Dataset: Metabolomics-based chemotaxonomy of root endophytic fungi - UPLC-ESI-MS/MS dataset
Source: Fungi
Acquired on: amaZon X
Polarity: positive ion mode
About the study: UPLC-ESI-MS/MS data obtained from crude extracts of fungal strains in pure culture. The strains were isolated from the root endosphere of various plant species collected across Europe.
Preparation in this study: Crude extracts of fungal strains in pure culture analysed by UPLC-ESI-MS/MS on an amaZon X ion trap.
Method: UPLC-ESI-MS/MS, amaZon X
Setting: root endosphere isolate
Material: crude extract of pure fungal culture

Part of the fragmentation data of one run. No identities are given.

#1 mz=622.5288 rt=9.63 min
```text
423.2187 = 999
422.2925 = 787
551.1686 = 699
569.1834 = 553
495.2390 = 419
602.2006 = 410
369.1505 = 393
477.2424 = 387
601.2408 = 300
603.1788 = 207
```

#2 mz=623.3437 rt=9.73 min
```text
423.1741 = 999
569.2144 = 545
551.2076 = 541
495.1722 = 445
477.2097 = 392
369.0698 = 303
422.2637 = 207
441.2267 = 192
604.1306 = 168
570.1561 = 143
```

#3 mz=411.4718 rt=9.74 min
```text
270.2076 = 999
184.1140 = 288
282.1799 = 266
271.2061 = 205
284.2835 = 147
296.2550 = 130
340.2774 = 130
283.1932 = 125
394.4297 = 100
285.2232 = 100
```

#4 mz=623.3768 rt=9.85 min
```text
621.3353 = 999
349.1575 = 187
419.1937 = 160
469.1291 = 117
422.2162 = 115
605.2864 = 106
551.1522 = 89
423.2870 = 76
604.2325 = 72
606.2768 = 42
```

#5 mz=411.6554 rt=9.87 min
```text
394.3765 = 999
270.2471 = 781
272.2852 = 693
282.1724 = 585
396.3919 = 477
395.3846 = 414
393.2177 = 394
384.3608 = 363
286.2836 = 353
296.2179 = 308
```

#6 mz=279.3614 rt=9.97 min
```text
208.1359 = 999
121.0769 = 751
135.0441 = 540
181.0894 = 463
219.2405 = 458
131.0679 = 339
136.9959 = 270
167.0661 = 260
176.9847 = 252
209.0688 = 247
```

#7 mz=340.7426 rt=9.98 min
```text
155.1035 = 999
296.3165 = 296
187.2122 = 150
321.1127 = 119
156.1602 = 92
246.9284 = 85
255.2301 = 70
323.2550 = 66
201.2081 = 62
133.0982 = 55
```

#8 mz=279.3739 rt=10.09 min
```text
207.0446 = 999
208.0558 = 698
181.0818 = 204
177.0639 = 158
149.1842 = 153
121.1214 = 144
167.0859 = 140
135.1135 = 137
209.0963 = 132
163.0770 = 115
```

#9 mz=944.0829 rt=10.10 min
```text
925.6271 = 999
926.6190 = 614
913.6368 = 430
747.5521 = 396
553.3699 = 251
693.5670 = 223
511.3106 = 204
425.2954 = 203
759.5594 = 195
914.6194 = 181
```

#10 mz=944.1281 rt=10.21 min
```text
925.6897 = 999
926.6268 = 490
913.5847 = 422
747.5461 = 386
553.3960 = 292
927.6443 = 207
693.5767 = 183
912.6042 = 181
625.4158 = 180
425.3443 = 176
```

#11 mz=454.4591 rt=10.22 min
```text
436.2312 = 999
313.2422 = 323
437.2697 = 257
314.2677 = 97
393.1631 = 49
438.1365 = 42
394.2484 = 25
297.1373 = 25
```

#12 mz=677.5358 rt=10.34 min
```text
627.7544 = 999
628.2538 = 586
567.2627 = 523
668.8343 = 422
668.2875 = 412
228.1793 = 383
549.7173 = 321
428.2571 = 298
587.3038 = 298
256.2009 = 281
```

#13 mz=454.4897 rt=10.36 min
```text
436.2425 = 999
327.2164 = 842
437.2326 = 739
435.3541 = 599
328.2819 = 521
438.3323 = 402
313.3074 = 401
314.1876 = 215
381.2783 = 197
393.2209 = 176
```

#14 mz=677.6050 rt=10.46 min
```text
627.7435 = 999
620.7233 = 819
668.2658 = 452
228.1558 = 433
628.2477 = 288
668.7893 = 282
628.7571 = 258
329.1088 = 242
555.2375 = 226
567.2878 = 211
```

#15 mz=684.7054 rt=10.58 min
```text
628.2572 = 999
627.7391 = 840
675.2861 = 591
454.2207 = 573
556.6976 = 518
601.2675 = 517
567.2867 = 470
634.7394 = 354
428.2346 = 327
228.1003 = 323
```

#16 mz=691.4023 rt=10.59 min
```text
634.7365 = 999
256.1235 = 408
563.6393 = 367
677.4506 = 366
682.3160 = 364
355.1983 = 333
555.2559 = 333
635.2875 = 288
572.3058 = 279
567.3301 = 255
```

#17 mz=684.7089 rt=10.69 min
```text
627.7377 = 999
567.2270 = 771
628.2668 = 509
454.2429 = 467
675.2557 = 408
635.2904 = 372
228.1611 = 370
675.8190 = 330
634.7043 = 329
670.2789 = 324
```

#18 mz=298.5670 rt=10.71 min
```text
279.2225 = 999
261.1980 = 255
270.1815 = 225
136.1153 = 42
169.0514 = 23
244.1451 = 22
145.0822 = 21
```

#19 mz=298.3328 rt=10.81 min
```text
279.1945 = 999
280.1653 = 220
261.2028 = 193
135.1156 = 46
262.2144 = 40
243.1606 = 34
233.2022 = 21
```

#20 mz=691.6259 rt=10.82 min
```text
634.7836 = 999
635.2854 = 804
355.1789 = 634
567.2404 = 595
677.2896 = 581
682.3306 = 578
682.8083 = 480
486.2976 = 451
555.3569 = 407
635.7940 = 396
```

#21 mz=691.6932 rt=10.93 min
```text
634.7758 = 999
682.2949 = 995
567.2786 = 630
682.7585 = 604
635.2697 = 559
563.7781 = 409
256.1915 = 404
228.1544 = 370
555.3121 = 343
329.1297 = 312
```

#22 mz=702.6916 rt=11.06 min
```text
693.7870 = 999
694.2800 = 332
688.3503 = 324
228.1828 = 317
256.1829 = 305
693.3350 = 280
688.8362 = 169
574.7037 = 167
685.3431 = 115
694.7750 = 104
```

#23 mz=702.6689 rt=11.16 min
```text
693.7635 = 999
694.2702 = 628
693.2971 = 433
256.1403 = 380
228.2383 = 320
688.3291 = 292
688.8052 = 222
574.7073 = 217
575.2064 = 146
684.7405 = 124
```

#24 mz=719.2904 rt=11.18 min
```text
589.2075 = 999
575.2222 = 950
645.7543 = 905
576.2068 = 659
631.7325 = 604
702.7692 = 554
589.6749 = 531
703.2705 = 529
532.6831 = 524
644.7449 = 519
```

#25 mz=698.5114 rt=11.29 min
```text
641.8009 = 999
642.2699 = 833
468.2862 = 521
689.8250 = 348
581.2794 = 340
442.2275 = 335
570.7368 = 273
654.7542 = 271
689.3139 = 262
256.1451 = 262
```

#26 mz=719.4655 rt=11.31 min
```text
575.1844 = 999
589.6940 = 946
589.1887 = 831
532.6782 = 757
631.7313 = 752
632.2427 = 703
645.7390 = 607
646.7051 = 516
708.7545 = 478
709.2724 = 471
```

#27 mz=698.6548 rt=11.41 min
```text
641.7742 = 999
581.2660 = 496
642.2690 = 343
689.7876 = 325
571.2366 = 323
468.2624 = 302
642.7526 = 286
355.1744 = 280
615.3168 = 259
442.2417 = 256
```

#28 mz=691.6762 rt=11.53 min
```text
634.7568 = 999
567.2240 = 392
682.2778 = 325
635.2713 = 305
228.2305 = 292
329.1412 = 242
486.3038 = 221
442.2727 = 220
615.2638 = 218
555.2233 = 213
```

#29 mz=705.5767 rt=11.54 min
```text
648.7954 = 999
649.2986 = 788
595.2917 = 566
355.1716 = 420
615.2913 = 397
468.2981 = 391
256.1586 = 378
696.3163 = 285
563.7657 = 281
555.2327 = 273
```

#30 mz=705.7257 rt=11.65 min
```text
648.7957 = 999
595.2863 = 888
696.3406 = 588
555.3049 = 504
284.1758 = 463
696.8140 = 445
640.2488 = 421
615.3045 = 399
468.1937 = 387
649.3208 = 373
```

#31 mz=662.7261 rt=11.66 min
```text
549.2626 = 999
336.1127 = 937
449.2012 = 217
550.2689 = 174
337.1612 = 109
354.1023 = 86
236.1105 = 80
218.0555 = 76
450.2695 = 39
543.2322 = 39
```

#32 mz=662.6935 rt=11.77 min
```text
336.1548 = 999
549.2462 = 833
543.3694 = 469
449.2258 = 285
550.2598 = 186
551.2125 = 186
337.2219 = 175
644.2983 = 132
544.2947 = 131
645.2374 = 119
```

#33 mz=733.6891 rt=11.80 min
```text
603.2041 = 999
589.2460 = 834
645.7787 = 754
659.7513 = 741
546.7136 = 687
589.7526 = 583
603.6948 = 468
547.2147 = 448
658.7506 = 427
646.2508 = 415
```

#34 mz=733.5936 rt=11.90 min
```text
546.7325 = 999
659.7300 = 988
603.2194 = 987
645.7460 = 987
589.2013 = 943
547.2358 = 717
660.2737 = 594
548.1910 = 573
590.2145 = 559
604.2267 = 524
```

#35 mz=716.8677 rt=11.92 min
```text
707.8068 = 999
708.2723 = 607
256.2776 = 420
707.3246 = 400
702.3212 = 286
284.2495 = 272
595.2135 = 190
698.8307 = 165
708.7835 = 155
642.8052 = 137
```

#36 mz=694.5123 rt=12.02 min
```text
562.2771 = 999
563.2891 = 338
377.3092 = 126
379.2987 = 98
297.9481 = 61
378.2894 = 36
```

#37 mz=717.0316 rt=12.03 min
```text
707.7668 = 999
319.9859 = 874
708.3171 = 407
702.3096 = 373
256.1718 = 354
707.3309 = 291
702.7490 = 203
575.1878 = 196
421.1802 = 143
699.4056 = 141
```

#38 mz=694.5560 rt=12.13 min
```text
562.2856 = 999
692.2629 = 267
563.3119 = 249
579.2073 = 170
479.2398 = 70
377.3759 = 65
678.2744 = 52
573.3921 = 50
565.2074 = 47
692.4828 = 45
```

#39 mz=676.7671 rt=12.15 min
```text
563.2539 = 999
336.1395 = 959
350.1225 = 440
549.2471 = 352
463.2086 = 324
337.1532 = 240
564.2727 = 171
218.0398 = 160
562.2179 = 155
449.2855 = 122
```

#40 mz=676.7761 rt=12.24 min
```text
563.2228 = 999
336.1465 = 907
481.1979 = 696
350.1651 = 430
549.2636 = 372
564.2236 = 289
658.3448 = 236
535.3423 = 227
354.1618 = 216
380.3381 = 193
```

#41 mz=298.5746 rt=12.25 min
```text
279.1709 = 999
261.0799 = 273
192.2408 = 198
243.2048 = 162
253.0451 = 153
199.9595 = 150
269.3339 = 126
135.0843 = 121
227.1468 = 113
109.0795 = 92
```

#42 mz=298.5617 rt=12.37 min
```text
279.1844 = 999
280.1512 = 209
239.0811 = 163
169.1303 = 160
143.0843 = 147
127.1468 = 136
282.3099 = 122
268.2715 = 122
261.2216 = 118
255.0881 = 112
```

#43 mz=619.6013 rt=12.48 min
```text
601.1927 = 999
602.1991 = 451
485.1692 = 136
603.1730 = 116
499.3833 = 107
491.3675 = 97
492.4591 = 51
500.3349 = 50
437.1674 = 38
575.0505 = 35
```

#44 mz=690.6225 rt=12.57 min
```text
350.1650 = 999
563.2697 = 952
577.2743 = 590
336.1299 = 434
463.2503 = 298
564.2830 = 290
351.2028 = 205
232.1110 = 164
578.2712 = 115
368.1433 = 104
```

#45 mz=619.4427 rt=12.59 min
```text
499.3264 = 999
601.2285 = 401
602.2957 = 358
600.3874 = 241
603.2783 = 240
539.3354 = 174
500.3441 = 174
355.2657 = 120
572.4105 = 120
584.3713 = 114
```

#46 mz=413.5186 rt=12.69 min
```text
394.3355 = 999
395.3615 = 652
396.4639 = 439
367.4466 = 323
393.1151 = 233
200.9907 = 208
273.0652 = 204
290.2092 = 200
366.1738 = 199
202.0575 = 186
```

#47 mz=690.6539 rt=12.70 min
```text
350.1744 = 999
563.2626 = 960
336.1026 = 771
577.2367 = 541
571.3970 = 326
463.2456 = 298
564.2366 = 286
671.3424 = 258
232.0760 = 256
670.4633 = 222
```

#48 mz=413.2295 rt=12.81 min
```text
393.2882 = 999
394.2786 = 525
157.1024 = 294
395.2494 = 267
253.2175 = 212
396.4244 = 178
201.1172 = 161
213.1860 = 148
384.1641 = 125
212.1776 = 124
```

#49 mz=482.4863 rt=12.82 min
```text
274.2420 = 999
480.4048 = 749
202.1200 = 305
384.3201 = 266
272.1408 = 258
286.1884 = 252
188.1210 = 233
216.1230 = 232
464.3747 = 220
258.1721 = 212
```

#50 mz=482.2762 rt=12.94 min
```text
463.3171 = 999
465.3058 = 865
435.3140 = 464
403.1235 = 423
464.3288 = 359
480.4244 = 345
274.1484 = 330
413.0909 = 300
169.0701 = 280
437.0089 = 232
```

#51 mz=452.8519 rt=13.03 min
```text
309.1048 = 999
411.2050 = 955
413.2108 = 876
325.1487 = 688
295.1052 = 468
431.9760 = 269
432.7065 = 255
433.4909 = 226
433.9941 = 225
432.3942 = 176
```

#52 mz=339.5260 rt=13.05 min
```text
321.2977 = 999
303.3224 = 297
322.2714 = 219
304.3341 = 81
255.2335 = 79
227.1904 = 73
241.1823 = 69
213.2082 = 60
149.1719 = 60
199.1783 = 56
```

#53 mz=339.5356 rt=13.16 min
```text
321.2869 = 999
303.1297 = 229
322.3173 = 192
255.1482 = 124
227.1581 = 119
269.2140 = 119
304.2824 = 112
283.1718 = 101
179.2157 = 96
149.1384 = 95
```

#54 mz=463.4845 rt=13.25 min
```text
355.1929 = 999
445.2836 = 353
419.3672 = 250
357.1512 = 244
446.2503 = 243
444.2671 = 215
349.1228 = 201
321.2176 = 168
402.2088 = 159
208.2334 = 153
```

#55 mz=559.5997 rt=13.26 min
```text
439.3163 = 999
440.3512 = 264
479.2884 = 200
480.3613 = 57
239.0652 = 48
441.3500 = 40
455.2676 = 39
471.1940 = 38
376.2469 = 34
542.4462 = 29
```

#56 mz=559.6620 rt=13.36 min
```text
439.3459 = 999
479.3080 = 193
440.2900 = 189
376.2511 = 168
358.2836 = 52
480.2917 = 47
377.2990 = 39
239.0334 = 29
455.3071 = 25
542.3878 = 23
```

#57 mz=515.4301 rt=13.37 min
```text
395.3125 = 999
435.2706 = 613
284.2841 = 374
283.2907 = 345
256.2310 = 280
498.3163 = 252
257.2194 = 250
396.2643 = 186
467.2069 = 182
497.2499 = 170
```

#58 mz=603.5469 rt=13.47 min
```text
483.3358 = 999
523.2848 = 222
484.3073 = 209
524.3391 = 44
515.2518 = 39
485.3576 = 37
499.2856 = 35
239.0498 = 33
265.0519 = 23
500.3329 = 21
```

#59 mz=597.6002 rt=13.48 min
```text
351.3043 = 999
369.2747 = 410
579.4160 = 409
352.3359 = 192
333.3397 = 153
323.2693 = 139
341.1920 = 127
370.3479 = 105
305.1794 = 100
435.4518 = 71
```

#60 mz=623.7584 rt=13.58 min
```text
351.3059 = 999
605.3771 = 541
369.2747 = 286
349.2628 = 280
352.2856 = 223
606.3812 = 147
333.2879 = 140
367.2355 = 105
305.2701 = 105
334.3306 = 105
```

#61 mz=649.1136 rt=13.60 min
```text
527.3496 = 999
377.3174 = 964
349.3062 = 694
631.4471 = 501
528.3666 = 417
395.2946 = 397
647.2850 = 360
367.2988 = 294
378.3401 = 236
331.2985 = 193
```

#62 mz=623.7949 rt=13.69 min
```text
351.2734 = 999
605.3339 = 524
606.3871 = 444
377.3358 = 366
349.2500 = 351
477.3530 = 312
369.3244 = 311
576.3409 = 310
497.2133 = 294
352.2566 = 283
```

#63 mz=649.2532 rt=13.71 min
```text
527.3448 = 999
528.2971 = 616
647.3068 = 450
377.3285 = 418
441.2285 = 329
349.2436 = 274
631.4644 = 158
613.4934 = 141
367.2689 = 139
630.2919 = 125
```

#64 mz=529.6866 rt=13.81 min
```text
520.2324 = 999
511.2912 = 746
411.2582 = 739
483.3251 = 730
331.9907 = 472
449.2719 = 426
251.2720 = 410
167.1783 = 396
514.3048 = 387
451.1952 = 372
```

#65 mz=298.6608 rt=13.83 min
```text
274.7406 = 999
278.9576 = 909
267.0844 = 824
255.0236 = 584
256.2094 = 544
261.1600 = 521
145.1103 = 495
278.1218 = 460
270.3191 = 459
243.1732 = 386
```

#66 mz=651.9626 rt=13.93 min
```text
377.3133 = 999
633.4514 = 425
395.2994 = 380
351.2823 = 294
378.3193 = 240
359.2957 = 210
396.3284 = 109
634.4631 = 96
369.3166 = 83
331.3226 = 69
```

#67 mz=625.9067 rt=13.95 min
```text
351.2944 = 999
607.4462 = 356
369.2689 = 323
352.3032 = 230
333.3097 = 119
608.4403 = 89
334.3143 = 60
309.3267 = 58
305.2867 = 45
370.3116 = 41
```

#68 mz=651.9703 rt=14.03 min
```text
351.2933 = 999
377.3078 = 898
633.4178 = 751
369.3086 = 362
395.2935 = 362
378.3001 = 260
634.4224 = 213
359.3204 = 195
352.3008 = 184
333.3140 = 147
```

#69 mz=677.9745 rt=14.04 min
```text
377.2664 = 999
659.5080 = 365
395.3152 = 325
378.3007 = 290
359.2804 = 150
396.3327 = 77
660.4298 = 74
331.2729 = 57
379.3361 = 47
360.2785 = 42
```

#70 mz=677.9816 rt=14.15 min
```text
377.3064 = 999
395.3043 = 380
659.4888 = 364
378.2804 = 250
359.2834 = 171
331.3188 = 72
396.3244 = 68
360.2939 = 66
335.2966 = 64
660.4635 = 63
```

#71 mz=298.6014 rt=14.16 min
```text
279.2678 = 999
215.8780 = 431
207.1470 = 381
171.0374 = 369
242.2358 = 366
226.0218 = 297
270.8045 = 280
244.0845 = 257
152.9285 = 226
264.0848 = 187
```

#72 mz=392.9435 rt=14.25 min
```text
149.0160 = 999
279.0579 = 695
281.0975 = 300
166.9812 = 290
113.0984 = 223
150.0123 = 103
259.8314 = 99
260.7952 = 96
251.3036 = 56
279.9648 = 44
```

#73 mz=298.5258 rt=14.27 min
```text
113.1466 = 999
280.2309 = 929
130.1436 = 686
107.0843 = 469
279.1272 = 446
279.9911 = 370
250.9596 = 367
252.0242 = 319
183.1470 = 307
254.3035 = 279
```

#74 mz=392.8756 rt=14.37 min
```text
148.9800 = 999
279.0858 = 353
281.1836 = 235
167.0135 = 179
278.7343 = 116
375.2877 = 77
113.1318 = 68
267.1607 = 51
289.1672 = 49
280.0352 = 49
```

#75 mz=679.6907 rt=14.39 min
```text
377.3151 = 999
379.3308 = 926
661.5207 = 445
397.3579 = 347
380.3055 = 254
395.3202 = 224
361.3782 = 200
378.2993 = 190
359.2935 = 152
662.5886 = 138
```

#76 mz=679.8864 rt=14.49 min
```text
377.3167 = 999
379.3433 = 871
661.5057 = 425
380.3080 = 292
677.4461 = 274
395.2878 = 255
662.4933 = 237
397.3264 = 225
378.3359 = 218
361.2956 = 189
```

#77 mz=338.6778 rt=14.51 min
```text
303.2952 = 999
321.2519 = 852
322.3275 = 153
121.1043 = 109
125.1286 = 107
240.2066 = 89
320.3914 = 88
262.1528 = 88
191.1225 = 78
304.2769 = 77
```

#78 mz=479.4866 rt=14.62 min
```text
197.0586 = 999
463.3972 = 142
461.2705 = 102
420.1703 = 93
239.0489 = 92
462.3328 = 71
416.1740 = 65
394.2860 = 52
281.0452 = 47
433.1818 = 44
```

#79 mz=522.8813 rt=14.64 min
```text
298.3123 = 999
465.3393 = 737
297.1210 = 373
505.3008 = 255
504.4144 = 248
506.3857 = 202
391.3222 = 183
503.3598 = 175
367.2048 = 162
237.0923 = 143
```

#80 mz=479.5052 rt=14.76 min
```text
197.0786 = 999
435.3011 = 462
425.4253 = 230
307.1577 = 194
239.0500 = 186
311.0293 = 183
205.1729 = 177
461.3306 = 164
366.2697 = 137
460.4116 = 128
```

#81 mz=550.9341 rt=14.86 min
```text
298.3301 = 999
535.3513 = 407
299.3084 = 187
531.4586 = 138
341.2521 = 88
377.2798 = 81
505.2610 = 62
532.3984 = 53
378.2262 = 38
465.1541 = 37
```

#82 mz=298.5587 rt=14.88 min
```text
102.0795 = 999
176.0219 = 726
278.9602 = 531
242.2406 = 479
280.2096 = 358
243.1773 = 351
256.3031 = 272
111.1149 = 270
237.2723 = 216
240.9270 = 205
```

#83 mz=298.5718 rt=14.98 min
```text
186.1361 = 999
278.9304 = 611
235.1469 = 405
281.1157 = 300
210.1158 = 245
251.1481 = 240
280.1134 = 100
254.1671 = 23
252.8229 = 22
```

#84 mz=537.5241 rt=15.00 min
```text
255.1386 = 999
197.1376 = 138
256.0952 = 125
213.0796 = 102
497.2114 = 61
520.3558 = 49
490.2985 = 31
477.3154 = 31
196.8601 = 28
465.1679 = 26
```

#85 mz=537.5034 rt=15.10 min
```text
255.1295 = 999
518.4492 = 253
517.3583 = 191
401.3043 = 142
256.1664 = 142
197.1073 = 134
491.2942 = 118
519.5016 = 100
213.0546 = 97
497.2745 = 95
```

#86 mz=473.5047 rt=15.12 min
```text
415.2557 = 999
305.2206 = 927
471.3065 = 840
417.2230 = 742
428.3120 = 655
454.3110 = 624
457.2812 = 614
456.3244 = 545
362.1003 = 539
301.1436 = 471
```

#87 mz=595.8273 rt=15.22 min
```text
313.1583 = 999
255.1285 = 258
319.1837 = 182
271.1131 = 173
314.1707 = 126
256.1940 = 38
213.0858 = 38
```

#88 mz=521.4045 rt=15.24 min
```text
461.3364 = 999
239.0915 = 703
462.3383 = 272
385.1797 = 132
240.0795 = 112
253.1353 = 102
237.1035 = 98
298.3077 = 97
481.2863 = 85
295.0985 = 76
```

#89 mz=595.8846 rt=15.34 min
```text
313.1478 = 999
255.1395 = 281
271.1075 = 201
314.1372 = 83
213.1313 = 37
509.2746 = 36
319.1241 = 27
256.1470 = 25
577.3556 = 25
510.2472 = 21
```

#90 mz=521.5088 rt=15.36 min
```text
461.3529 = 999
239.0885 = 368
462.3440 = 171
265.1663 = 99
409.1556 = 94
512.7621 = 90
298.3251 = 85
519.2966 = 85
503.2232 = 72
381.1884 = 66
```

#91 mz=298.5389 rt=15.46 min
```text
279.1516 = 999
264.9902 = 478
252.1155 = 438
267.2715 = 417
186.0843 = 359
269.2089 = 234
263.1467 = 213
212.9586 = 104
201.1734 = 81
268.9479 = 35
```

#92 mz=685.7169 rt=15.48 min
```text
683.4126 = 999
679.4250 = 801
515.3904 = 763
405.0793 = 631
680.5513 = 586
678.3773 = 460
666.3142 = 459
681.4412 = 447
677.3081 = 340
667.8510 = 315
```

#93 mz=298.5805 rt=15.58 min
```text
253.0529 = 999
180.0530 = 671
279.1779 = 598
280.2718 = 447
252.1095 = 302
271.2384 = 172
269.8609 = 66
263.2671 = 58
```

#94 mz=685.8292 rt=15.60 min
```text
659.1781 = 999
538.9595 = 909
615.4990 = 841
680.3953 = 841
387.2718 = 719
683.3978 = 708
573.2125 = 695
640.4030 = 561
681.5631 = 536
621.5218 = 511
```

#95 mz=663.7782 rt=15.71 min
```text
607.2926 = 999
551.3220 = 811
552.2646 = 283
608.2742 = 252
495.2495 = 236
496.2769 = 127
543.4163 = 43
553.2748 = 40
489.3476 = 35
661.4064 = 33
```

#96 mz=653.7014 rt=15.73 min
```text
371.2049 = 999
313.1512 = 338
329.1396 = 208
372.2427 = 184
271.1236 = 87
314.1925 = 52
634.5041 = 36
330.1469 = 35
651.4117 = 32
255.1481 = 30
```

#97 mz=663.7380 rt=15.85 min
```text
607.3045 = 999
551.2687 = 868
552.2710 = 387
608.2928 = 293
495.2605 = 270
496.2909 = 172
543.3524 = 140
549.2527 = 75
661.3890 = 57
521.4489 = 57
```

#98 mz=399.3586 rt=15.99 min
```text
299.1468 = 999
147.0637 = 628
311.1660 = 517
341.2795 = 472
353.3137 = 445
381.3047 = 385
198.9090 = 373
311.3625 = 340
382.3087 = 327
217.0113 = 278
```

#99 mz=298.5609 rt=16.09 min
```text
269.2718 = 999
283.2408 = 880
279.2054 = 644
268.2903 = 619
177.1468 = 534
281.1781 = 463
280.1161 = 388
192.0843 = 355
216.1150 = 164
253.8033 = 146
```

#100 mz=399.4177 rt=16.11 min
```text
299.1028 = 999
341.2518 = 601
311.2797 = 543
147.0919 = 394
382.2849 = 328
353.1258 = 223
296.2920 = 212
217.0390 = 207
259.2753 = 166
283.3229 = 155
```

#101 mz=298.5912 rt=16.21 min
```text
252.9594 = 999
255.0950 = 900
202.0533 = 742
253.1920 = 738
261.1155 = 341
250.7950 = 244
254.2400 = 241
270.2086 = 208
279.1766 = 193
136.0516 = 161
```

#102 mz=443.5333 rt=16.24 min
```text
399.2119 = 999
261.0810 = 813
441.3805 = 649
385.3290 = 520
427.2021 = 425
397.1666 = 423
247.1514 = 417
424.3526 = 412
367.2740 = 402
425.2428 = 370
```

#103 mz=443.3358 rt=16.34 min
```text
261.0565 = 999
385.2610 = 779
424.3562 = 741
314.2714 = 646
427.2380 = 563
425.3783 = 509
426.3251 = 484
311.2850 = 445
397.1338 = 392
399.0866 = 357
```

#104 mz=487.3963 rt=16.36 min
```text
471.2472 = 999
429.2702 = 973
305.1121 = 888
485.4358 = 694
441.1940 = 562
443.1750 = 505
467.1463 = 485
469.3662 = 437
439.2367 = 382
264.0544 = 330
```

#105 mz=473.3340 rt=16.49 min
```text
471.2964 = 999
415.3376 = 454
305.0602 = 411
203.1246 = 319
427.3535 = 302
172.1252 = 259
413.2670 = 235
455.3347 = 224
453.3778 = 207
429.2818 = 192
```

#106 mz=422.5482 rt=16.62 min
```text
336.2574 = 999
134.1032 = 457
337.2391 = 376
377.2310 = 219
296.2292 = 138
148.1260 = 133
350.2891 = 117
321.1462 = 107
338.1989 = 95
195.1020 = 74
```

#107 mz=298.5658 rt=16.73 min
```text
235.0917 = 999
279.0970 = 525
252.9949 = 393
280.1779 = 276
100.0492 = 270
181.1822 = 231
252.7409 = 193
112.9291 = 133
```

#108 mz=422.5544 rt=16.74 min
```text
336.2437 = 999
337.2649 = 397
134.1161 = 261
148.0752 = 187
350.2733 = 121
322.2123 = 111
338.2290 = 72
377.2631 = 59
321.1610 = 59
195.0835 = 48
```

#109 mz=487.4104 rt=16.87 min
```text
318.2717 = 999
334.3274 = 748
204.1625 = 555
470.4012 = 371
316.2805 = 362
305.1078 = 301
471.3668 = 300
335.3157 = 158
205.1584 = 155
485.3254 = 148
```

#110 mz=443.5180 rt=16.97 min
```text
261.1376 = 999
399.1794 = 612
315.1776 = 533
385.2939 = 517
425.2296 = 468
311.2954 = 456
295.1658 = 379
397.2237 = 335
427.1964 = 328
272.1059 = 312
```

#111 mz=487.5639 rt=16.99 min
```text
204.1845 = 999
305.0910 = 628
471.1861 = 455
468.2638 = 270
264.1331 = 267
429.3351 = 267
205.1895 = 229
334.3254 = 228
346.1330 = 215
485.3316 = 192
```

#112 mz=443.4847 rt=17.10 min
```text
385.2999 = 999
261.0874 = 789
399.1973 = 721
426.3924 = 653
428.3302 = 521
383.2694 = 501
283.3109 = 460
387.2230 = 426
382.3038 = 418
425.2173 = 404
```

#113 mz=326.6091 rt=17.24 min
```text
186.2199 = 999
187.2272 = 108
281.0499 = 67
298.1800 = 37
310.2740 = 35
297.0651 = 34
271.0988 = 33
282.0771 = 33
248.1784 = 28
184.1275 = 27
```

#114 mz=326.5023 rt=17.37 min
```text
186.2318 = 999
187.2151 = 128
308.1852 = 102
282.2858 = 88
307.0537 = 51
184.1089 = 37
269.1985 = 32
185.1945 = 30
265.1985 = 23
205.1781 = 22
```

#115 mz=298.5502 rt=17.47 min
```text
250.8344 = 999
219.1468 = 893
109.0744 = 886
279.3024 = 865
269.2405 = 794
270.3345 = 761
268.2099 = 413
253.1152 = 343
```

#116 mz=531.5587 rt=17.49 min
```text
529.3148 = 999
273.1372 = 741
515.3149 = 675
411.2764 = 571
349.0768 = 565
487.2027 = 428
485.2993 = 388
512.4110 = 377
473.3420 = 354
449.2146 = 291
```

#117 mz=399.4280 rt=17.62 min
```text
299.0803 = 999
311.3135 = 728
329.2295 = 714
147.0409 = 603
355.1427 = 441
198.9869 = 397
296.2488 = 340
382.3447 = 314
315.1126 = 270
380.2536 = 270
```

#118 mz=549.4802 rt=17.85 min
```text
237.2250 = 999
530.3288 = 933
547.3203 = 772
427.3359 = 731
545.4150 = 650
507.9965 = 634
298.2588 = 583
515.0909 = 572
465.2097 = 559
238.8949 = 527
```
